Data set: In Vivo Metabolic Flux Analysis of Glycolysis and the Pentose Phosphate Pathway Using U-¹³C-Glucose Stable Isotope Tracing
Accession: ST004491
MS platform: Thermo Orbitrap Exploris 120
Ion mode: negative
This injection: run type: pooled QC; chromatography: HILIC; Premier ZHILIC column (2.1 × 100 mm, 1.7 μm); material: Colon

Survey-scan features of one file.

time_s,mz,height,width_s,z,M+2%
369,327.0231,4.6e4,3,-,-
369,386.9984,3.5e4,2,-,-
369,311.0494,1.1e5,3,-,-
369,387.0355,4.6e4,5,-,-
369,285.0727,1.9e5,3,1,-
369,254.9910,1.3e5,2,-,-
370,247.0570,2.0e5,3,1,-
370,185.0567,4.9e4,3,-,-
370,269.0391,3.7e4,3,-,-
370,346.9821,3.5e4,3,-,-
370,254.9816,2.8e4,3,-,-
370,318.0939,9.7e4,3,1,-
370,360.0480,5.5e4,3,-,-
370,176.9362,3.5e4,13,-,-
370,274.1407,3.4e4,3,-,-
370,334.0889,2.8e4,3,-,-
370,348.1045,2.8e4,3,-,-
370,320.0549,2.8e4,2,-,-
371,386.0330,2.8e5,3,-,-
371,388.0282,3.2e4,2,-,-
371,178.9600,3.0e4,9,-,-
371,237.8710,3.7e4,11,-,-
371,178.9834,3.5e4,9,-,-
372,238.8700,4.9e4,9,-,-
372,178.0721,4.4e4,9,-,-
372,234.9138,3.8e4,10,-,-
372,243.0621,1.1e5,3,1,-
372,174.9470,6.4e4,11,-,-
373,275.0884,1.1e5,3,1,-
373,370.0542,8.0e4,3,-,-
373,272.0886,6.7e4,6,-,-
373,245.0122,6.0e4,3,1,-
374,325.0709,4.8e4,3,-,-
374,354.0610,1.9e5,3,1,-
374,191.0407,2.9e4,2,-,-
375,191.0004,3.9e4,19,-,-
376,282.9528,5.8e4,3,-,-
376,174.9373,3.7e4,5,-,-
376,230.0221,2.8e4,14,-,-
376,381.0478,1.5e5,3,1,5
376,196.8858,5.9e4,3,-,-
376,274.8720,5.9e4,6,-,-
376,252.9601,4.9e4,4,-,-
376,380.0514,3.9e4,3,-,-
376,363.0374,3.0e4,5,-,-
377,273.9423,5.8e4,7,-,-
377,323.0283,5.2e4,6,-,-
377,182.9603,3.2e4,8,-,-
377,185.9625,4.2e4,5,-,-
378,372.9705,2.8e5,10,1,-
378,337.0402,2.7e5,10,1,-
378,202.0788,2.2e5,6,1,-
378,203.0868,1.6e5,5,-,-
378,201.0707,1.1e5,5,-,-
378,168.9992,9.4e4,15,1,25
378,336.0437,7.0e4,10,-,-
378,366.9969,4.3e4,9,-,-
378,290.9447,3.8e4,8,-,-
378,203.9477,3.6e4,19,-,-
378,204.9450,2.8e4,17,-,-
378,293.9969,2.8e5,10,-,-
378,385.0069,1.7e5,12,1,-
378,336.0159,1.3e5,4,1,-
378,371.9739,7.3e4,9,-,-
378,384.0109,4.3e4,11,-,-
379,202.9493,5.6e4,18,-,-
379,185.9543,5.0e4,7,-,-
379,334.9938,4.5e4,3,-,-
379,175.9987,3.3e4,2,-,-
379,255.0275,3.0e4,3,-,-
379,325.5194,2.7e5,4,2,-
379,273.0379,1.3e5,3,-,-
379,241.0118,4.0e4,3,-,-
379,176.9261,3.0e4,3,-,-
380,372.9268,1.7e5,3,1,-
380,164.9051,5.8e4,8,-,-
380,176.8898,5.4e4,3,-,-
380,194.9007,5.1e4,6,-,-
380,370.9680,5.0e4,3,-,-
380,257.9921,5.0e4,4,-,-
380,256.8615,2.9e4,8,-,-
380,345.1052,2.8e4,5,-,-
380,344.8772,1.3e5,3,1,-
380,267.9002,1.0e5,3,-,-
380,179.8843,9.7e4,3,1,-
380,334.9574,9.1e4,2,-,-
380,294.9838,9.1e4,3,-,-
380,376.9132,8.0e4,2,-,-
380,246.9393,5.6e4,16,-,-
380,180.8999,5.4e4,4,-,-
380,222.9107,4.9e4,7,-,-
380,179.8919,4.1e4,3,-,-
380,310.9570,3.2e4,3,-,-
380,198.8932,3.1e4,3,-,-
380,359.0021,2.9e4,3,-,-
380,326.8669,2.7e4,4,-,-
380,244.9523,1.7e5,3,-,-
380,197.8947,1.3e5,4,1,-
380,248.8896,1.2e5,3,-,-
380,234.9137,7.2e4,5,-,-
380,382.9474,6.5e4,4,-,-
380,264.9057,5.1e4,4,-,-
380,208.9308,2.9e4,3,-,-
380,358.9028,2.8e4,2,-,-
381,191.0310,1.8e5,12,-,-
381,322.9297,5.6e4,3,-,-
381,227.9409,2.9e4,3,-,-
382,175.0248,2.5e5,4,1,-
382,230.1509,1.9e5,6,1,-
382,362.0505,4.2e4,4,-,-
382,160.0377,8.2e4,2,-,-
382,161.0218,6.6e4,2,-,-
382,258.1821,2.8e4,6,-,-
383,296.9989,6.2e4,5,-,-
383,234.8720,3.5e4,9,-,-
383,283.0286,3.3e4,5,-,-
383,178.9834,3.2e4,6,-,-
383,240.8707,6.2e4,9,-,-
383,237.8710,4.4e4,8,-,-
383,356.8816,3.2e4,8,-,-
383,228.0513,3.2e4,3,-,-
384,178.0721,3.6e4,9,-,-
384,236.9873,1.4e5,5,-,-
384,235.9912,4.2e4,5,-,-
386,189.0407,5.5e4,3,-,-
387,363.9911,1.5e5,5,1,18
387,335.0249,5.7e4,6,1,-
387,363.0342,5.2e4,3,-,-
387,232.9534,8.5e4,5,-,-
387,250.9864,8.2e4,5,-,-
387,288.0656,5.4e4,4,-,-
387,234.9491,3.8e4,5,-,-
387,359.9797,2.9e4,5,-,-
388,334.0260,3.0e5,5,2,-
388,160.0377,8.8e4,2,-,-
388,161.0217,8.6e4,2,-,-
388,362.9949,7.0e4,5,-,-
388,264.9256,4.4e4,6,-,-
388,160.0072,4.4e4,4,-,-
388,268.5071,3.6e4,5,-,-
388,159.0423,3.4e4,3,-,-
388,185.0567,3.2e4,3,-,-
388,393.9678,3.0e4,5,-,-
388,171.0301,2.9e4,7,-,-
388,191.0863,2.6e4,11,-,-
388,296.0633,2.6e5,4,2,-
388,205.0353,2.3e5,5,1,-
388,158.9390,1.1e5,28,-,-
388,179.0462,1.0e5,4,1,-
388,210.0882,9.8e4,4,-,-
388,323.0283,8.0e4,3,-,-
388,197.0568,6.8e4,4,-,-
388,191.0476,4.5e4,3,-,-
388,190.9884,3.1e4,4,-,-
388,226.0831,2.9e4,4,-,-
388,187.0248,1.3e5,4,1,-
388,290.9675,5.6e4,3,-,-
389,169.0618,1.6e5,4,1,-
389,185.0393,3.3e4,4,-,-
389,203.0495,2.8e5,5,1,4
389,154.9986,2.4e5,8,1,-
390,366.0261,6.8e4,3,-,-
390,385.0064,6.0e4,3,1,-
391,236.9874,1.8e5,4,-,-
391,235.9914,5.3e4,5,-,-
391,201.0402,6.8e4,3,-,-
391,314.9651,4.1e4,5,-,-
391,343.9945,3.7e4,15,-,-
391,219.0509,3.7e4,3,-,-
392,327.0017,4.1e4,4,-,-
392,369.1978,3.9e4,6,1,-
393,156.0779,6.1e4,8,-,-
393,293.0630,3.9e4,9,-,-
393,358.0541,3.5e4,4,-,-
393,315.1161,3.1e4,10,1,-
393,255.0951,3.0e4,9,-,-
394,255.1074,1.5e5,9,1,-
394,194.9013,5.4e4,4,-,-
394,159.1139,4.8e4,10,-,-
394,365.0419,4.8e4,5,-,-
394,231.0629,3.5e4,9,-,-
397,328.0583,3.6e4,93,-,-
398,380.0152,6.7e4,5,1,-
398,178.9601,3.8e4,14,-,-
399,194.9150,3.0e4,10,-,-
401,216.9223,3.4e4,3,-,-
401,194.9275,3.2e4,3,-,-
405,195.0509,5.6e4,25,-,-
405,166.9837,2.3e5,97,-,-
406,335.0803,2.6e4,74,-,-
406,369.1127,4.4e4,12,-,-
406,288.1117,3.9e4,11,-,-
407,251.4696,1.8e5,6,2,-
407,178.0720,1.1e5,37,1,-
407,303.0874,6.3e4,10,1,-
407,265.0566,3.9e4,10,-,-
407,392.9038,2.9e4,8,-,-
408,287.1098,1.9e5,11,-,-
408,373.1940,2.8e4,7,1,-
408,313.1857,8.4e4,8,-,-
409,227.1013,2.1e5,13,1,-
409,230.0757,3.7e4,12,-,-
410,203.0567,4.8e4,15,-,-
411,244.9610,3.6e4,104,-,-
411,167.9833,2.8e4,41,-,-
412,342.9592,2.8e4,5,-,-
413,320.9783,7.7e4,5,1,-
414,274.8801,7.5e4,74,-,-
414,350.8818,2.8e4,7,-,-
414,164.8954,1.7e5,8,-,-
414,315.8484,9.0e4,7,-,-
414,312.8493,7.6e4,7,-,-
414,314.8476,5.5e4,7,-,-
414,344.9452,5.0e4,7,-,-
414,356.8816,4.7e4,6,-,-
414,270.8888,4.4e4,74,-,-
414,349.9444,4.2e4,8,-,-
414,337.7962,4.1e4,7,-,-
414,300.8374,3.5e4,7,-,-
414,243.8721,2.9e4,6,1,-
414,297.8377,2.7e4,8,-,-
415,160.8927,2.8e5,7,-,-
415,159.8938,2.5e5,8,-,-
415,156.8948,2.3e5,8,-,-
415,318.8481,1.3e5,8,-,-
415,316.8473,9.8e4,8,-,-
415,350.9438,7.7e4,9,1,47
415,340.7957,7.0e4,8,1,38
415,241.8697,6.9e4,7,-,-
415,338.7950,4.8e4,7,-,-
415,266.9091,3.3e4,16,-,-
415,353.8819,3.3e4,6,-,-
415,378.8148,2.9e4,6,-,-
415,158.8931,1.6e5,8,-,-
415,161.8940,1.5e5,8,-,-
415,348.9435,6.4e4,7,-,-
415,317.8484,6.3e4,8,-,-
415,347.9443,5.5e4,7,-,-
415,320.8500,5.1e4,7,1,-
415,235.8716,4.0e4,8,-,-
415,339.7960,3.6e4,6,-,-
415,346.9442,3.4e4,8,-,-
415,354.8812,3.2e4,6,-,-
416,334.7974,3.6e4,8,1,67
416,264.9070,2.9e4,7,-,-
416,350.8604,1.0e5,74,-,-
417,273.8829,1.6e5,79,-,-
417,211.0012,6.1e4,9,-,-
417,154.0622,3.8e4,38,-,-
417,234.9215,3.1e4,21,-,-
418,330.9601,4.1e4,9,-,-
419,314.9299,6.2e4,92,-,-
419,308.9781,4.5e4,8,-,-
420,292.8914,5.7e4,21,-,-
421,232.9246,2.6e5,34,-,-
421,233.9241,4.1e4,33,1,-
422,313.9309,3.5e4,25,-,-
423,286.9111,3.6e4,21,1,46
423,210.9919,3.4e4,6,-,-
423,351.8599,2.8e4,33,-,-
427,159.1139,4.6e4,9,-,-
428,196.9101,6.3e4,65,-,-
428,177.8953,4.1e4,58,-,-
428,284.9195,4.4e4,60,-,-
429,197.9030,2.8e4,60,-,-
429,272.4714,5.5e4,10,2,-
430,176.8952,2.5e5,63,-,-
430,192.9114,2.6e5,73,-,-
430,356.8816,5.7e4,8,1,41
430,234.9136,4.6e4,12,-,-
430,236.9872,4.2e4,6,-,-
430,353.8820,3.4e4,8,-,-
431,273.8911,4.2e4,10,-,-
431,343.9946,3.5e4,12,-,-
431,350.8824,3.5e4,8,-,-
431,354.8811,3.5e4,8,-,-
431,336.8984,2.8e4,27,-,-
431,372.9705,2.8e4,6,-,-
431,177.9031,1.1e5,13,-,-
431,216.8537,5.0e4,10,-,-
431,174.9470,4.3e4,30,-,-
431,194.8940,3.9e4,54,-,-
431,255.8803,3.6e4,13,-,-
432,236.9529,1.3e5,100,-,-
432,196.9034,2.5e5,69,-,-
432,282.4573,5.4e4,14,-,-
432,282.9577,3.9e4,40,-,-
432,194.8967,3.4e4,22,-,-
432,316.8897,2.8e4,12,-,-
433,271.9736,8.4e4,12,-,-
433,304.9790,5.8e4,29,1,-
433,161.0217,5.9e4,2,-,-
434,194.9175,3.4e4,43,-,-
435,166.0544,2.7e4,179,-,-
436,208.9346,4.3e4,87,-,-
437,318.5116,4.0e4,15,-,-
442,286.9113,3.3e4,37,-,-
442,313.9310,3.3e4,59,-,-
444,292.8914,5.2e4,56,-,-
444,241.0022,2.9e4,13,-,-
446,156.9442,6.6e4,177,-,-
447,155.9470,9.9e4,177,-,-
448,173.9575,6.1e4,177,-,-
448,157.0357,3.3e4,125,-,-
449,174.9547,4.3e4,139,-,-
449,260.9630,3.7e4,81,-,-
450,299.0063,4.8e4,85,-,-
451,197.9933,4.0e4,138,-,-
452,248.9740,4.0e4,100,-,-
453,256.9610,5.8e4,141,-,-
456,178.9837,1.3e5,177,-,-
460,221.0307,8.0e4,140,-,-
460,343.0373,4.2e4,69,-,-
460,203.0296,3.2e4,109,-,-
462,203.0231,1.8e5,129,-,-
462,283.0286,1.5e5,87,-,-
464,202.0260,1.6e5,127,-,-
464,359.0147,4.7e4,75,-,-
471,360.9706,1.9e5,38,1,-
472,376.9445,1.1e5,38,-,-
472,339.9920,4.2e4,34,-,-
474,365.0315,2.9e4,78,-,-
480,284.0302,2.8e4,82,-,-
484,184.0102,4.9e4,96,-,-
489,234.9755,5.5e4,119,-,-
496,219.9774,3.0e4,126,-,-
498,204.0000,5.0e4,92,-,-
500,176.9810,5.5e4,95,-,-
502,174.9924,4.4e4,179,-,-
510,194.9817,5.6e4,122,-,-
510,237.9925,4.3e4,128,-,-
510,278.9851,3.7e4,130,-,-
512,254.9484,5.4e4,133,-,-
515,236.9922,2.5e5,127,-,-
517,238.9893,4.3e4,125,-,-
518,246.9812,4.1e4,96,-,-
523,261.0286,6.0e4,84,-,-
528,262.9550,4.8e4,120,-,-
530,254.9609,3.5e4,135,-,-
544,298.1295,9.8e4,180,-,-
544,353.2000,2.8e4,179,-,-
546,265.1479,1.8e5,179,-,-
547,309.1729,6.3e4,110,-,-
548,161.9136,3.3e4,62,-,-
551,317.1394,4.8e4,133,-,-
552,253.2173,1.4e5,84,-,-
554,339.1998,3.0e4,77,-,-
556,293.1763,2.1e5,107,-,-
556,277.1445,2.7e4,95,-,-
556,221.1547,6.2e4,88,-,-
556,301.1292,3.9e4,124,-,-
557,267.2329,2.9e4,67,-,-
557,269.2486,7.2e4,59,-,-
558,384.9714,3.0e5,138,-,-
558,311.1686,3.8e4,153,-,-
558,281.1395,2.7e4,134,-,-
558,157.1234,4.7e4,58,-,-
559,249.1496,3.2e4,49,-,-
559,167.1441,2.9e4,54,-,-
560,256.2363,1.5e5,87,-,-
560,197.1546,1.2e5,154,-,-
560,236.1054,8.0e4,95,-,-
560,269.1394,6.4e4,107,-,-
560,212.0750,6.2e4,78,-,-
560,239.0596,5.2e4,69,-,-
560,294.1794,4.3e4,79,-,-
561,211.1339,1.2e5,70,-,-
562,250.1450,4.3e4,78,1,-
562,210.1580,3.8e4,57,-,-
562,241.2173,8.2e4,62,-,-
563,325.1843,3.6e4,84,1,-
563,223.0371,3.2e4,80,-,-
564,254.1397,8.1e4,69,-,-
565,270.1347,1.3e5,113,-,-
565,241.1445,5.7e4,137,-,-
566,282.2520,4.5e4,129,-,-
566,209.1547,2.6e5,86,-,-
566,227.2016,9.5e4,67,-,-
566,195.1390,3.2e4,65,-,-
567,223.0283,2.0e5,72,-,-
567,385.9747,2.6e4,72,-,-
567,208.1190,3.6e4,132,-,-
568,199.1703,5.3e4,53,-,-
568,257.1394,2.8e4,70,-,-
569,284.2676,6.4e4,92,-,-
569,253.1445,1.5e5,85,-,-
